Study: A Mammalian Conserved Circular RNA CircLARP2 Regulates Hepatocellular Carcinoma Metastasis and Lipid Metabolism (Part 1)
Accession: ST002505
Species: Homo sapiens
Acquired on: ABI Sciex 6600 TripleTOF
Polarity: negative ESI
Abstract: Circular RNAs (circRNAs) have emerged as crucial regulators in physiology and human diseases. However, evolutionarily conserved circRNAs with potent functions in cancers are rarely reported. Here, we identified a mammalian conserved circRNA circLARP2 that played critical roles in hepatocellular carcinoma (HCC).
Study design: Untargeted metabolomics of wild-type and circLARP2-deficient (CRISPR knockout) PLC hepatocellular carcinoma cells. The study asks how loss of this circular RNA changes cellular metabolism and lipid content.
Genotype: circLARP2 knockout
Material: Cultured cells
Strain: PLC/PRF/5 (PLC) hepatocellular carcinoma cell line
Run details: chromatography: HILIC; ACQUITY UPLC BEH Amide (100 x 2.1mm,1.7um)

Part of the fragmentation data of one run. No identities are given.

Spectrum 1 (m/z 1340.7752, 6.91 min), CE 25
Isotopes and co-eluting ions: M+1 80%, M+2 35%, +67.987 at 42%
mass/charge  RA
=========================
87.0080      40
88.9099      12
100.0398     17
113.0232     13
170.0463     10
195.7847     9
217.0488     11
217.0735     8
290.0898     100
292.3542     10
448.0426     12
454.7814     11
936.2768     12
1337.4053    12
1340.7830    23

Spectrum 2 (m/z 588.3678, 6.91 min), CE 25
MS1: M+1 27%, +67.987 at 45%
mass/charge  RA
=========================
77.8944      4
112.9850     19
120.9249     5
174.9559     6
180.9731     9
196.0383     8
248.9023     6
248.9622     17
316.8882     7
324.7563     5
361.4315     4
384.8763     9
396.7685     4
520.3793     100

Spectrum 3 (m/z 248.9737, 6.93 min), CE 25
mass/charge  RA
=========================
112.9850     100
180.9121     8
180.9237     4
180.9724     3
248.9741     62

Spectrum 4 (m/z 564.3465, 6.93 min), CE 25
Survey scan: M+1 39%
mass/charge  RA
=========================
80.0101      4
91.9946      3
103.9455     5
215.2750     6
564.3465     100

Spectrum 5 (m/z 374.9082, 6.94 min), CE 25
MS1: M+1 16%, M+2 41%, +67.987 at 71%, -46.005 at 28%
mass/charge  RA
=========================
102.9560     100
112.9853     18
170.9449     11
238.8783     18
238.9331     14
306.9254     6
341.6602     6

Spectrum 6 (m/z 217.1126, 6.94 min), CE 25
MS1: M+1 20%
mass/charge  RA
=========================
87.0079      18
96.9592      16
115.9202     9
120.9538     16
120.9621     11
127.8695     19
133.0170     13
146.9609     38
148.9492     41
148.9578     24
155.8858     9
158.9749     13
159.8596     22
170.8838     10
175.0650     100
182.2348     7
217.1128     22

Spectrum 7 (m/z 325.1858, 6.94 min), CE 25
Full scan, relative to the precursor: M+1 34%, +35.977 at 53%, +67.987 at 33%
mass/charge  RA
=========================
86.9879      3
104.9526     6
144.9039     4
145.9403     4
146.9605     7
174.9554     7
189.0081     29
189.9313     3
325.1843     100

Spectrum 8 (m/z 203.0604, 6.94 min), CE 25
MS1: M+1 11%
mass/charge  RA
=========================
114.9378     6
118.9658     10
156.9993     7
158.9970     4
161.0129     100
201.0449     3
203.0603     23

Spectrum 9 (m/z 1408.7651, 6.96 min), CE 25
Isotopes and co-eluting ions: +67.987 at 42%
mass/charge  RA
=========================
217.9241     66
290.0873     100
367.4203     53
423.8164     56
626.0001     59
816.4818     70

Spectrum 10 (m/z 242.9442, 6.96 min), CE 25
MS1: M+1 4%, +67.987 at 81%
mass/charge  RA
=========================
146.9608     26
174.9560     100

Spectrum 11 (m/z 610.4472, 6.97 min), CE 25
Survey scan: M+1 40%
mass/charge  RA
=========================
90.9065      23
223.8155     27
301.9487     33
335.3351     27
338.8780     34
406.8712     58
550.4252     100

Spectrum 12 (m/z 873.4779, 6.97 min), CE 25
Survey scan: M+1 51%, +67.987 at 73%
mass/charge  RA
=========================
94.1128      34
170.1203     34
214.2090     74
214.2303     60
301.9443     38
419.2088     33
424.8268     39
805.4922     100

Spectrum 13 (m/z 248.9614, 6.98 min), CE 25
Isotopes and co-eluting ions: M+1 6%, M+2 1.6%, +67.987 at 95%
mass/charge  RA
=========================
112.9849     100
180.9122     10
180.9239     4
180.9729     3

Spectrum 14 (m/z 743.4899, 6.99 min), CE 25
mass/charge  RA
=========================
83.8993      8
141.1109     10
168.0435     16
253.2182     100
279.2343     92
283.8586     10
402.2110     10
683.5172     53
743.4969     33

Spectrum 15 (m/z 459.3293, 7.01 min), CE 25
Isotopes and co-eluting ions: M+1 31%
mass/charge  RA
=========================
82.9910      4
106.9750     4
156.0690     4
254.9228     8
322.9030     6
395.9301     5
459.3284     100

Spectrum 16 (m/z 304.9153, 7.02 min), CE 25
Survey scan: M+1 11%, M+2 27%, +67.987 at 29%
mass/charge  RA
=========================
146.9609     17
174.9560     100
304.9138     3

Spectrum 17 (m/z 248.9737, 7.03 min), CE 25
mass/charge  RA
=========================
112.9850     100
180.9124     9
180.9238     3
180.9724     3
248.9741     71

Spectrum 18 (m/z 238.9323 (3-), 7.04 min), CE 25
mass/charge  RA
=========================
102.9560     100
112.9850     11
123.9223     2
151.1614     2
170.8829     6
170.9438     5
198.0856     3
223.0292     5
305.6658     3

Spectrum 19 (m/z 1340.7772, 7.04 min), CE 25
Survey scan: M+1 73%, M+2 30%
mass/charge  RA
=========================
194.0166     40
290.0900     100
351.6989     37
389.7552     45
754.8253     35
828.5678     41
1019.8713    38
1287.4718    41

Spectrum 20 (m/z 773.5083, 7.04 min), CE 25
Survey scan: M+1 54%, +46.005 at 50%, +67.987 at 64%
mass/charge  RA
=========================
112.9849     100
291.1315     9
301.9481     16
313.1648     9
381.1215     8
417.8855     10

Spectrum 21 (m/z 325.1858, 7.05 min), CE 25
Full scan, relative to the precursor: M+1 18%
mass/charge  RA
=========================
90.9650      4
104.9533     9
126.9045     6
146.9609     8
162.8910     5
174.9565     12
189.0085     36
256.8635     4
279.8568     5
325.1847     100

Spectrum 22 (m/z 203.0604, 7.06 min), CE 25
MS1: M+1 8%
mass/charge  RA
=========================
114.9378     7
115.9205     2
118.9653     9
156.9996     7
158.9976     5
161.0130     100
175.0656     2
184.9498     2
203.0607     23

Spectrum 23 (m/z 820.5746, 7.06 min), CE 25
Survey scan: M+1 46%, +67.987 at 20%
mass/charge  RA
=========================
95.8973      5
96.1143      5
112.9849     6
255.2352     6
271.2289     16
281.2496     100
281.2825     9
297.2445     24
447.8211     5
473.0201     6
496.3116     6
581.1476     5
619.9607     7
663.0243     6
760.5545     57

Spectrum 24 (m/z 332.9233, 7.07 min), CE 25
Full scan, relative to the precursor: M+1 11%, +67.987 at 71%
mass/charge  RA
=========================
112.9850     100
158.0938     5
174.9555     7
180.9738     7
265.1487     22

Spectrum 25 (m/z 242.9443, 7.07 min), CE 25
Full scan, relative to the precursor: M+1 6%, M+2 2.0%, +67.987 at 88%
mass/charge  RA
=========================
146.9608     24
174.9559     100

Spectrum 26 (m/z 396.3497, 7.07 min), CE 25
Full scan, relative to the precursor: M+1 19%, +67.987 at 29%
mass/charge  RA
=========================
90.9327      3
174.9559     7
191.9462     19
192.9303     3
210.9151     3
217.7624     3
305.9636     3
396.3498     100

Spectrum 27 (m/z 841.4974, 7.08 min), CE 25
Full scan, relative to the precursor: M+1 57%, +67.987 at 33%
mass/charge  RA
=========================
112.9848     100
148.9680     10
170.1035     10
180.9729     11
216.9637     8
301.9521     24
346.6691     9
645.4988     14

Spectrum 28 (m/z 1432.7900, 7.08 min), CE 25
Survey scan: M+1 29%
mass/charge  RA
=========================
179.0563     74
216.0735     100
223.2772     70
1365.2700    93

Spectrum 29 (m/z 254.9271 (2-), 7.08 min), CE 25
mass/charge  RA
=========================
78.9579      5
90.8847      4
102.9561     10
103.8688     3
112.9851     5
158.9507     11
186.9297     100
208.9717     4
234.9335     5
452.1185     4

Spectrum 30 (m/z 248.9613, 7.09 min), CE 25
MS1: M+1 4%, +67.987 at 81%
mass/charge  RA
=========================
112.9850     100
180.9120     8
180.9233     4
180.9723     3

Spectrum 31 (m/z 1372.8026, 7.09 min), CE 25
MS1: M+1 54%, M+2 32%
mass/charge  RA
=========================
87.0082      61
290.0875     100
459.8518     42
1154.2224    46

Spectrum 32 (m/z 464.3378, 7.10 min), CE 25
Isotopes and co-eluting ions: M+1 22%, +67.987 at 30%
mass/charge  RA
=========================
138.0896     5
170.1147     6
174.9561     15
191.9462     16
259.9341     7
297.6746     5
345.2581     5
396.3493     100
464.3403     10

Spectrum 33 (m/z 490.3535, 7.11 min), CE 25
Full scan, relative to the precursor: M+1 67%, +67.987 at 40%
mass/charge  RA
=========================
106.8897     3
163.2099     3
209.2185     3
217.0967     5
218.9844     4
286.9380     3
350.2957     4
397.3738     4
422.3654     100
490.3516     9

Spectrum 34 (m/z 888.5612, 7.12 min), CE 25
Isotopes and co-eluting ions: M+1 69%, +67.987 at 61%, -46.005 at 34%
mass/charge  RA
=========================
112.9850     100
121.8692     6
207.9038     6
576.7725     6
603.8181     7

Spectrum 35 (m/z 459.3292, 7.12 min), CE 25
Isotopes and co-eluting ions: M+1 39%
mass/charge  RA
=========================
102.9561     9
130.1021     7
174.9562     6
254.9227     11
265.1546     5
301.8999     12
459.3296     100

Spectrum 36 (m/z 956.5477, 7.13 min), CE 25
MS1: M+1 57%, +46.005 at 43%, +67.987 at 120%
mass/charge  RA
=========================
94.9943      8
112.9849     100
166.7921     8
214.0611     19
251.7548     9
301.9436     15

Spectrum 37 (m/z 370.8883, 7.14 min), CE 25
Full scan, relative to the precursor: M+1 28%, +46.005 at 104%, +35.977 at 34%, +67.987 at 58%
mass/charge  RA
=========================
150.0726     14
157.1781     13
166.9237     100
174.9560     46
216.1632     15
216.1831     27
234.9130     32
241.8029     16
250.9618     13

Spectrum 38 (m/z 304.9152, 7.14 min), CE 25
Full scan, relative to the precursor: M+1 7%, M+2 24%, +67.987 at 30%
mass/charge  RA
=========================
146.9609     17
174.9560     100
304.9152     3

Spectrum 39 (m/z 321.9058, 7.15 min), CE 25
mass/charge  RA
=========================
78.6873      7
79.5090      8
97.0626      9
157.2944     7
191.9464     100
203.2287     8
213.6898     13
213.7116     17

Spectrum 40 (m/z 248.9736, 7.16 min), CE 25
mass/charge  RA
=========================
112.9850     100
180.9124     9
180.9237     4
180.9730     3
248.9741     81

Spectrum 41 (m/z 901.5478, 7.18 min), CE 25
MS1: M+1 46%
mass/charge  RA
=========================
112.9849     55
137.0260     23
156.8777     25
178.2127     23
215.8711     45
288.2156     25
319.2310     36
362.3191     24
901.5540     100

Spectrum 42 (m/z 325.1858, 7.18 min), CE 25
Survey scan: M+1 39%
mass/charge  RA
=========================
100.0484     4
104.9529     5
135.9121     3
146.9607     9
174.9565     8
189.0085     37
301.9499     4
325.1843     100

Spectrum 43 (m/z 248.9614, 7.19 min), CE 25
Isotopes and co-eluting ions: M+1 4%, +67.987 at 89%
mass/charge  RA
=========================
112.9849     100
180.9121     8
180.9233     4
180.9726     3

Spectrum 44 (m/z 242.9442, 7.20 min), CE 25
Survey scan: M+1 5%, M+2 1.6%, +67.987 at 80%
mass/charge  RA
=========================
146.9608     27
174.9559     100

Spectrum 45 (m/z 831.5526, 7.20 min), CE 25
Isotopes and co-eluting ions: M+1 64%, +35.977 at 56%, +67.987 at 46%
mass/charge  RA
=========================
112.9851     100
142.9612     7
205.2056     8
241.0125     16
256.7647     9
279.2339     13
395.0112     8
488.0841     9
703.5494     10
771.5684     8

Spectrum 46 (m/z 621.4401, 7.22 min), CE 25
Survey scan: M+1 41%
mass/charge  RA
=========================
133.7310     74
164.7010     77
277.9596     79
308.3974     77
309.7337     84
363.1060     100

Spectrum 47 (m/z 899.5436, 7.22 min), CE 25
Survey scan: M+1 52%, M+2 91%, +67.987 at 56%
mass/charge  RA
=========================
112.9850     100
137.1236     11
309.2817     11
564.0396     11

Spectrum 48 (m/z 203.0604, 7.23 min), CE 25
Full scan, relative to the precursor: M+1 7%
mass/charge  RA
=========================
114.9376     6
118.9656     8
156.9987     7
158.9971     5
161.0130     100
184.9512     2
201.0450     2
203.0605     23

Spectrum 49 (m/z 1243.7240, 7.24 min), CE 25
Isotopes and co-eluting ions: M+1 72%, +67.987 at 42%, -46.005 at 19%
mass/charge  RA
=========================
113.0242     79
312.3301     78
558.3836     100
590.1764     91
946.9064     85
1197.6844    99

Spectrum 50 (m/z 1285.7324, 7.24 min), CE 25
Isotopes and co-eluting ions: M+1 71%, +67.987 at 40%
mass/charge  RA
=========================
294.2870     82
404.3744     69
411.3173     84
504.3076     79
771.5624     94
1204.2123    100

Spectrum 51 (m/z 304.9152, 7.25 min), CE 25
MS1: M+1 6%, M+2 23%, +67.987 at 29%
mass/charge  RA
=========================
146.9608     17
174.9559     100
304.9151     4

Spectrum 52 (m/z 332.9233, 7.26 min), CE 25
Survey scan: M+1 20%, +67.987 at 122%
mass/charge  RA
=========================
112.9849     100
141.1739     5
170.9759     4
174.9556     5
180.9740     7
221.9067     5
240.9733     4
265.1510     23
307.0252     6

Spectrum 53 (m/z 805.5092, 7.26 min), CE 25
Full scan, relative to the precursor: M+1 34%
mass/charge  RA
=========================
92.8873      27
101.1351     28
112.9851     40
152.9970     34
221.8974     29
222.1941     32
241.0105     46
267.2333     100
281.2513     44
327.2351     42
805.4973     97

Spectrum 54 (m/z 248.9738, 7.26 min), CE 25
mass/charge  RA
=========================
112.9850     100
180.9125     10
180.9240     4
180.9735     3
248.9741     88

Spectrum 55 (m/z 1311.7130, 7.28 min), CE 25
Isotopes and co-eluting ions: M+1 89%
mass/charge  RA
=========================
237.0233     82
343.9629     89
396.3012     99
790.7715     100

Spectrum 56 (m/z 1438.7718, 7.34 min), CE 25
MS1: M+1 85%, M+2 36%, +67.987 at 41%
mass/charge  RA
=========================
87.0079      59
112.9841     22
125.8307     21
146.0950     21
213.8042     33
290.0894     100
423.7779     19
587.1141     22
921.2886     25
1196.5216    23
1370.7877    37

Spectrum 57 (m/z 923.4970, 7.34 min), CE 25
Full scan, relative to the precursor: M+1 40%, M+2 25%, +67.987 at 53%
mass/charge  RA
=========================
112.9849     16
214.7732     33
241.0128     16
255.2337     14
301.2173     22
451.5042     13
855.5065     100

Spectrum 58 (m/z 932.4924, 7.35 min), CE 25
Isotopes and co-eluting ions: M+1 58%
mass/charge  RA
=========================
112.9848     100
276.0468     16
290.6988     15
334.8120     17

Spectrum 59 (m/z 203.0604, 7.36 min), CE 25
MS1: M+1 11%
mass/charge  RA
=========================
114.9380     6
118.9656     10
156.9993     7
158.9974     5
160.8923     3
161.0130     100
184.9506     2
203.0605     21

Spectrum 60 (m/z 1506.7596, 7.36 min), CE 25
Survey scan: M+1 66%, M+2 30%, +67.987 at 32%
mass/charge  RA
=========================
87.0081      43
89.0233      42
89.5377      47
112.9850     49
125.7684     40
242.9437     53
274.2978     43
290.0889     100
322.4443     46
384.5048     43
574.3851     50
794.7825     55
1485.1245    60

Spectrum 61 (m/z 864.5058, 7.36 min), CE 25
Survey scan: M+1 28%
mass/charge  RA
=========================
83.9702      16
112.9848     100
142.0605     15
449.8851     20
741.4896     20

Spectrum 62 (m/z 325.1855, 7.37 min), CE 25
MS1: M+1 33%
mass/charge  RA
=========================
104.1251     4
126.9047     5
146.9610     10
174.9566     6
189.0081     27
210.9493     5
303.3165     4
325.1847     100

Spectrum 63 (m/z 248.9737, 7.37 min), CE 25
mass/charge  RA
=========================
112.9849     100
180.9123     9
180.9241     4
180.9735     2
248.9740     78

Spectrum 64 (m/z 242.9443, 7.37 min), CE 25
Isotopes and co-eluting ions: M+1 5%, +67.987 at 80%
mass/charge  RA
=========================
146.9609     27
174.9560     100

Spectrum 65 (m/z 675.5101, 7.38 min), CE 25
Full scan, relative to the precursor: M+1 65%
mass/charge  RA
=========================
78.9583      22
89.9906      3
168.0429     82
175.7832     3
176.1995     3
675.5110     100

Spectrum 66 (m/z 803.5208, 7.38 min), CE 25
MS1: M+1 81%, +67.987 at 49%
mass/charge  RA
=========================
75.3352      12
84.0810      11
112.9852     100
551.4368     15

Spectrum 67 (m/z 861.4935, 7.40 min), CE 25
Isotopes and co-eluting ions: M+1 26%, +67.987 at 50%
mass/charge  RA
=========================
174.9550     31
205.8540     29
255.2347     100
327.2362     51
545.7558     25
793.5117     67

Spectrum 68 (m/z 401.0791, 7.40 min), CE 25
mass/charge  RA
=========================
75.9342      9
112.9850     100
180.9730     22
264.9394     19
313.1001     17
331.1105     43
333.0050     15
357.0905     41

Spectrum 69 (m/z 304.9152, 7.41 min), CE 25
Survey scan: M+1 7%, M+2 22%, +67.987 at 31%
mass/charge  RA
=========================
146.9608     16
174.9559     100
304.9151     4

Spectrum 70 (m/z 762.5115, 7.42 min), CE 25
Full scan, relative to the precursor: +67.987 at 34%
mass/charge  RA
=========================
112.9850     42
149.0431     32
149.1336     29
224.9153     34
253.2189     91
255.2360     38
301.2186     70
343.2296     89
436.2868     44
762.5179     100

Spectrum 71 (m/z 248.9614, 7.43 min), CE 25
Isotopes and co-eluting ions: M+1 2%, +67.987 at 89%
mass/charge  RA
=========================
112.9850     100
180.9120     7
180.9234     4
180.9735     2

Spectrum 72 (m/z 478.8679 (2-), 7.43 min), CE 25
mass/charge  RA
=========================
78.7574      18
82.0994      16
112.9846     20
123.2526     16
165.0928     19
181.4553     17
206.9151     32
206.9728     20
214.4637     50
274.9041     100
342.8927     39
344.7941     22
379.2504     17
392.0368     19
456.4018     17
864.9197     18

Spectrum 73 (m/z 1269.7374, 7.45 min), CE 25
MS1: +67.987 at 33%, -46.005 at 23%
mass/charge  RA
=========================
82.0939      24
86.0336      22
100.0396     22
112.9850     22
113.0237     100
161.0453     39
246.9117     22
344.1317     30
601.2435     24
1078.2745    23
1175.8005    27
1223.7313    69

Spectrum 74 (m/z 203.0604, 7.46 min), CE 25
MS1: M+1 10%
mass/charge  RA
=========================
114.9379     9
118.9657     8
156.9994     9
158.9973     5
160.8926     2
161.0130     100
175.0644     3
184.9500     2
203.0605     26
